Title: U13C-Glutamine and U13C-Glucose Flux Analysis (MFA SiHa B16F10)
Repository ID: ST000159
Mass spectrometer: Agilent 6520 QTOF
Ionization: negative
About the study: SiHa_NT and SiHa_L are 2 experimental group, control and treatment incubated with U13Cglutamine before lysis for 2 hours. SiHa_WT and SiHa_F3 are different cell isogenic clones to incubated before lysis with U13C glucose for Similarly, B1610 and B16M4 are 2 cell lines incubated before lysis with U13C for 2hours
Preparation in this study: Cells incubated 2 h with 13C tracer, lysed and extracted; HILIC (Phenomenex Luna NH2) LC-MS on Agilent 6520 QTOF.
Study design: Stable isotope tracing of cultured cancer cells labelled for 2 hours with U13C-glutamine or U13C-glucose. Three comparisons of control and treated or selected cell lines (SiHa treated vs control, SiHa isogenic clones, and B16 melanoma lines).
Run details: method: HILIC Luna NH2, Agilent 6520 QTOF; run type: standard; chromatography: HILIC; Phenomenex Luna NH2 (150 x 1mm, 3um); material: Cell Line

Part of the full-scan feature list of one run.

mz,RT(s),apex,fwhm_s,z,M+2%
372.965,1517,1.7e3,36,-,-
319.890,1517,1.5e3,20,-,-
177.044,1518,2.1e3,123,-,-
254.910,1518,1.7e3,28,-,-
276.933,1518,1.2e3,15,-,-
340.986,1518,1.1e3,6,-,-
621.827,1519,1.4e3,109,-,-
623.825,1519,1.3e3,44,-,-
320.892,1519,1.1e3,17,-,-
392.857,1519,1.1e3,21,-,-
296.889,1519,1.0e3,23,-,-
400.869,1520,1.4e3,21,-,-
444.956,1520,1.4e3,15,-,-
544.848,1520,1.2e3,21,-,-
628.748,1520,1.0e3,75,-,-
294.990,1521,1.0e3,8,-,-
438.969,1521,1.0e3,11,-,-
551.815,1522,1.7e3,51,-,-
276.927,1522,1.1e3,16,-,-
116.966,1522,1.0e3,46,-,-
658.794,1523,2.2e3,288,-,-
270.942,1523,1.4e3,11,-,-
355.858,1523,1.1e3,12,-,-
317.896,1524,1.7e3,85,-,-
330.906,1524,1.4e3,15,-,-
521.982,1524,1.2e3,18,-,-
494.939,1524,1.0e3,63,-,-
422.993,1524,9.7e2,102,-,-
313.991,1525,1.5e3,59,-,-
698.767,1525,9.5e2,25,-,-
291.107,1526,1.4e3,12,-,-
983.002,1526,1.0e3,115,-,-
516.802,1527,1.7e3,26,-,-
450.943,1527,1.2e3,30,-,-
684.793,1527,1.1e3,89,-,-
516.847,1527,1.0e3,9,-,-
404.983,1528,1.0e3,21,-,-
191.025,1528,1.0e3,21,-,-
640.785,1529,1.9e3,276,-,-
265.006,1529,1.8e3,21,-,-
374.855,1529,1.2e3,16,-,-
812.750,1529,1.1e3,111,1,51
377.190,1529,9.6e2,64,-,-
285.103,1530,2.3e3,7,-,-
381.908,1530,1.2e3,71,-,-
197.000,1531,2.3e3,14,-,-
233.051,1531,1.6e3,8,-,-
516.824,1531,1.4e3,9,-,-
146.031,1531,1.2e3,35,-,-
417.877,1531,1.2e3,48,-,-
286.053,1531,1.1e3,28,-,-
318.156,1531,1.0e3,8,-,-
261.133,1531,9.3e2,18,-,-
340.982,1532,9.6e2,15,-,-
270.946,1533,1.2e3,8,-,-
379.914,1534,1.4e3,14,-,-
358.001,1534,1.0e3,15,-,-
648.812,1534,9.3e2,70,-,-
168.968,1535,1.4e3,25,-,-
195.037,1536,1.9e3,18,-,-
561.812,1536,1.1e3,7,-,-
202.058,1536,9.5e2,53,-,-
275.113,1537,2.1e3,7,-,-
392.856,1538,1.1e3,35,-,-
521.850,1539,1.2e3,44,-,-
804.770,1539,1.2e3,91,1,54
516.806,1540,1.5e3,6,-,-
434.971,1541,2.1e3,8,-,-
340.986,1541,1.0e3,5,-,-
673.764,1541,9.8e2,8,-,-
537.810,1542,2.0e3,220,-,-
264.013,1543,2.3e3,14,-,-
276.883,1543,2.1e3,105,-,-
254.913,1543,1.4e3,26,-,-
786.760,1543,1.1e3,101,-,-
432.269,1543,9.5e2,32,-,-
271.092,1544,1.4e3,20,-,-
698.757,1544,1.1e3,13,-,-
313.901,1544,1.1e3,21,-,-
865.739,1544,9.6e2,80,1,-
192.074,1545,1.6e3,56,-,-
708.778,1545,1.3e3,162,-,-
252.926,1545,1.2e3,37,-,-
334.149,1546,1.5e3,30,-,-
256.963,1546,1.4e3,90,-,-
444.958,1546,1.3e3,68,-,-
521.854,1546,1.1e3,22,-,-
276.928,1546,9.9e2,9,-,-
275.884,1547,2.2e3,51,-,-
726.790,1547,1.1e3,95,-,-
358.004,1547,1.0e3,13,-,-
194.940,1548,2.3e3,16,-,-
199.003,1548,1.4e3,56,-,-
296.079,1548,1.0e3,4,-,-
372.963,1549,1.8e3,24,-,-
314.885,1549,1.5e3,31,-,-
716.763,1549,1.5e3,220,-,-
254.910,1549,1.4e3,11,-,-
614.788,1549,1.3e3,140,1,-
374.852,1549,1.1e3,10,-,-
